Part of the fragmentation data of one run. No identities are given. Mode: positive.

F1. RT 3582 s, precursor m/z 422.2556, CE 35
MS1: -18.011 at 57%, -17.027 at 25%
>30% at m/z 368.786, 337.222, 382.228, 373.334, 319.250, 283.195, 387.007, 220.092, 143.167.
10-30% at m/z 404.390.

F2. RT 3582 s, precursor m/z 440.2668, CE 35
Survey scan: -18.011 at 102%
>30% at m/z 354.976, 167.134, 383.946.
10-30% at m/z 207.769, 397.342, 181.154, 405.052, 422.115, 143.112.

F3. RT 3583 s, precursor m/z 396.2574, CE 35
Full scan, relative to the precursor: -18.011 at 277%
>30% at m/z 365.112, 377.798, 370.353, 249.276, 378.405, 204.853, 132.999.
10-30% at m/z 373.735, 332.155, 312.767.

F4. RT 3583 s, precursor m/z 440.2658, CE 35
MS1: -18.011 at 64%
>30% at m/z 323.073, 351.596, 377.308.
10-30% at m/z 423.220.

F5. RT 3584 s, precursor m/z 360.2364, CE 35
>30% at m/z 342.246, 325.226, 343.085, 311.119, 289.119, 271.063, 293.163, 315.316, 169.048.
10-30% at m/z 275.290.

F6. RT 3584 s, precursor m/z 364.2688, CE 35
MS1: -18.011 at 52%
>30% at m/z 314.954, 347.266, 328.865, 320.300, 157.185, 242.931, 190.908, 305.258, 237.140, 219.114.

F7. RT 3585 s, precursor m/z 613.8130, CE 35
>30% at m/z 595.682, 596.553, 305.268, 220.963.
10-30% at m/z 578.202, 276.738, 321.168, 203.096, 569.108, 165.154.

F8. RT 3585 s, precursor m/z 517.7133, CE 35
>30% at m/z 476.205, 403.230, 214.962, 498.879.
10-30% at m/z 481.533, 384.428, 408.103.

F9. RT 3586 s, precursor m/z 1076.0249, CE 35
>30% at m/z 1015.253, 1062.227, 505.935, 1016.913.
10-30% at m/z 994.817.

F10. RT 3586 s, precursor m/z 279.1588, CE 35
>30% at m/z 204.845.
10-30% at m/z 261.207, 166.999, 221.140.
<10% at m/z 222.913, 148.995, 263.086, 164.967, 192.954, 119.072.

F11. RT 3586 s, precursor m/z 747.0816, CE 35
>30% at m/z 575.882, 729.682, 737.671.
<10% at m/z 617.202.

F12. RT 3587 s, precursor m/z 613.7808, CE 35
>30% at m/z 177.307.

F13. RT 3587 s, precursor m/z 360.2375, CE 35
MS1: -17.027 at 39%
>30% at m/z 342.137, 249.295, 275.246.
10-30% at m/z 311.073, 218.970, 225.069, 189.184, 162.902, 227.205, 324.401.

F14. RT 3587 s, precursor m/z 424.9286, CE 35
>30% at m/z 407.193, 406.319.
10-30% at m/z 379.087, 293.263, 271.132, 367.441, 402.291, 384.241, 401.655, 267.146.

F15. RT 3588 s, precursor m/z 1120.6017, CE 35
>30% at m/z 716.083.

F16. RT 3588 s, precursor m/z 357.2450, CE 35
>30% at m/z 339.132.
<10% at m/z 304.199, 310.309, 315.793, 311.241, 187.019, 173.039, 290.141.

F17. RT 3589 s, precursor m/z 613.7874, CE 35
>30% at m/z 322.921, 576.164, 481.326, 545.876, 327.287, 454.297, 454.939, 433.232, 578.372, 468.307.

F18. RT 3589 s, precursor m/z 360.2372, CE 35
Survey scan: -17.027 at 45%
>30% at m/z 342.401, 324.942, 289.355, 341.392, 311.052.
10-30% at m/z 343.190, 271.254, 209.138, 223.184, 214.965.

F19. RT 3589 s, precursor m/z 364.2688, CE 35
>30% at m/z 346.099, 223.219.
10-30% at m/z 196.199, 156.831, 205.254, 173.836, 175.223, 347.164, 115.124, 290.246.

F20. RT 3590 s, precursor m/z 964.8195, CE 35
>30% at m/z 330.863, 911.614.
10-30% at m/z 732.135.

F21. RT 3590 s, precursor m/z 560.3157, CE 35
>30% at m/z 542.951, 452.103, 533.108.
10-30% at m/z 493.356, 525.038, 409.351, 517.855, 523.921.
<10% at m/z 366.386, 295.195.

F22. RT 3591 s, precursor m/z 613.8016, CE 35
>30% at m/z 593.527, 497.077, 525.280, 578.594, 596.767, 581.683, 595.424, 388.264.
10-30% at m/z 353.171, 425.392.

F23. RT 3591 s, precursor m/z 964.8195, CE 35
>30% at m/z 729.501, 962.514.

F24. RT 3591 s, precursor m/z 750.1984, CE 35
>30% at m/z 732.121, 733.459, 364.430, 301.151, 235.215, 423.784.

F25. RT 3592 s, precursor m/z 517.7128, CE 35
>30% at m/z 352.400, 466.085, 357.117.
10-30% at m/z 472.819, 443.341.

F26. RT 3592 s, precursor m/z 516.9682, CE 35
>30% at m/z 394.027, 498.532, 331.751, 319.336, 343.392, 463.345.
10-30% at m/z 481.238.

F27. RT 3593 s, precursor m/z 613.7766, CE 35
>30% at m/z 584.738, 604.643, 455.309, 595.577, 582.578, 577.432, 495.429, 553.345, 498.538, 381.214.

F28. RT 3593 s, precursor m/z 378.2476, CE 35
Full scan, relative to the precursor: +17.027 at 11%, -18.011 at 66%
>30% at m/z 360.233, 361.115, 343.023, 183.007, 369.080, 151.028, 342.158.
10-30% at m/z 160.969, 265.272, 358.060.

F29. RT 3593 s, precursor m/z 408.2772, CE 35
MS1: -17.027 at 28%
>30% at m/z 391.201, 390.376, 348.228, 374.262.
10-30% at m/z 273.056, 387.762, 211.249, 330.971, 189.215, 278.252.

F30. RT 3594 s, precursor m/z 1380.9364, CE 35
>30% at m/z 404.604.

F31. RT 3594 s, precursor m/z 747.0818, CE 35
>30% at m/z 734.990.
10-30% at m/z 684.016.

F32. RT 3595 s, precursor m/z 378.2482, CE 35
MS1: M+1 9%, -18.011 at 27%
>30% at m/z 273.101, 342.194, 289.125, 315.303, 343.410.
10-30% at m/z 145.092, 360.937, 184.927, 255.313, 163.020.

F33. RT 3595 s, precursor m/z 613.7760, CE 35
>30% at m/z 409.408, 595.117, 455.259, 611.494, 354.874, 315.042.
10-30% at m/z 261.949, 556.206, 389.238, 500.201.

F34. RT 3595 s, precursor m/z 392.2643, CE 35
>30% at m/z 148.962, 280.056, 374.054, 279.080, 150.142, 168.138, 356.925, 348.419, 179.065, 198.120.

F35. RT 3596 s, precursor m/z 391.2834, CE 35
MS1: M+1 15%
>30% at m/z 166.920, 149.994, 280.192, 357.142, 342.910, 360.883, 374.065, 348.024, 278.890, 229.023.

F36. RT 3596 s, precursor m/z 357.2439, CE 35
>30% at m/z 339.292.
<10% at m/z 321.259, 263.089, 257.795, 316.316, 170.978, 285.120, 173.131, 198.954, 209.266.

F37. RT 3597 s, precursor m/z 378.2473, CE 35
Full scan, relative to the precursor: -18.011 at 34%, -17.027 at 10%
>30% at m/z 361.146, 360.417, 342.265, 342.916, 114.974, 143.090, 289.154, 165.110, 357.178.
10-30% at m/z 221.138.

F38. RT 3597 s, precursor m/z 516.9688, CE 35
>30% at m/z 488.674, 499.236, 265.246, 502.547, 467.045, 498.275, 453.219, 303.287, 443.288, 500.333.

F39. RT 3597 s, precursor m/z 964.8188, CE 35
>30% at m/z 891.664.
10-30% at m/z 944.526.

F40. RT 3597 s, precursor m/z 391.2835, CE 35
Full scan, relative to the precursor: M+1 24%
>30% at m/z 148.983, 149.970.
10-30% at m/z 199.144, 356.978, 280.129, 255.296, 374.185, 336.182, 343.403, 157.095.

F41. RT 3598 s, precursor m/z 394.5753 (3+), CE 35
>30% at m/z 239.366, 305.353, 378.332, 359.264, 153.129, 223.070, 152.066, 215.229, 344.688.
10-30% at m/z 147.286.

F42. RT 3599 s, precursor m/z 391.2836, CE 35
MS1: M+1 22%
>30% at m/z 148.933, 280.064, 150.060, 332.403.
10-30% at m/z 374.463, 151.097, 234.123, 171.146, 262.019, 260.101.

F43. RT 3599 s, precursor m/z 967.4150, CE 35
>30% at m/z 725.973, 585.237.

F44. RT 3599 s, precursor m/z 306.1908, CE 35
>30% at m/z 262.035, 112.974, 197.193, 289.188, 287.959, 291.121, 284.719, 275.244, 177.129, 128.095.

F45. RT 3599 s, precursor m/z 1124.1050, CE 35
>30% at m/z 871.927, 375.821.
10-30% at m/z 508.108.

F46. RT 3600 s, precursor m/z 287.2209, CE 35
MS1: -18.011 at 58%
>30% at m/z 269.150.
10-30% at m/z 241.200, 199.044, 174.879, 266.996, 187.032, 145.019.
<10% at m/z 189.101, 125.069, 280.963.

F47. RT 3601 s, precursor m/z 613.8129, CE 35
>30% at m/z 502.497, 527.719.
10-30% at m/z 365.537, 552.049.

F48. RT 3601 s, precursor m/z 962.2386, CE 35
>30% at m/z 713.631, 728.704, 920.528, 943.443, 944.406, 926.126, 887.462, 834.204.
10-30% at m/z 894.970, 956.535.

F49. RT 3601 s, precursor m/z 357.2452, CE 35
>30% at m/z 339.339.
10-30% at m/z 321.036, 323.189, 269.072, 299.938.
<10% at m/z 308.196, 315.808, 340.417, 299.305.

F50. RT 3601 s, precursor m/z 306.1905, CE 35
>30% at m/z 255.062, 287.836, 275.108, 214.846, 115.011.
10-30% at m/z 265.136, 288.959, 243.277, 179.050, 156.015.

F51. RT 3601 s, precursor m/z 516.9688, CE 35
>30% at m/z 320.938, 453.457, 498.113, 499.978, 432.286, 207.107.

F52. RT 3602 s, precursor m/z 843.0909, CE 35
>30% at m/z 822.641, 825.076, 761.445, 800.091, 754.530, 698.310.
10-30% at m/z 796.950, 823.677, 574.221, 752.685.

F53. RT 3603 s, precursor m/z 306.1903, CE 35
>30% at m/z 288.892, 265.005, 257.258, 96.951, 297.742, 288.245, 235.170.
10-30% at m/z 243.117, 170.881, 274.918.

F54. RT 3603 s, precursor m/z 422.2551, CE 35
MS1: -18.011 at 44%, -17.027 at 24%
>30% at m/z 404.874, 337.341.
10-30% at m/z 271.192, 369.353, 386.925, 307.215, 375.195, 377.337, 293.347.
<10% at m/z 319.260.

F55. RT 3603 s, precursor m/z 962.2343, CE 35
>30% at m/z 894.972.
10-30% at m/z 874.900.

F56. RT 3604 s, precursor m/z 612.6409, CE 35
>30% at m/z 581.119, 549.347, 589.455, 235.067, 594.568.
10-30% at m/z 577.161, 506.102, 595.287.

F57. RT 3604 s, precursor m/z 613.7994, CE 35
>30% at m/z 545.407, 277.268.
10-30% at m/z 515.865.

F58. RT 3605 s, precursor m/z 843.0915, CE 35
>30% at m/z 804.424, 797.132, 684.537, 547.593, 480.661.
10-30% at m/z 840.736.

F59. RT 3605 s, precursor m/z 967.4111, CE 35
>30% at m/z 911.625, 913.189, 950.296.
10-30% at m/z 382.468.

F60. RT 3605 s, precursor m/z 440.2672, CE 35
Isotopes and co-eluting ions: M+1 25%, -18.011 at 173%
>30% at m/z 422.446.
10-30% at m/z 249.108, 240.808.
<10% at m/z 220.876, 266.213, 413.030, 386.697, 326.363, 298.299.

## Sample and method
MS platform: LTQ-FT (Thermo Fisher Scientific)
Sample: blank or medium control
Data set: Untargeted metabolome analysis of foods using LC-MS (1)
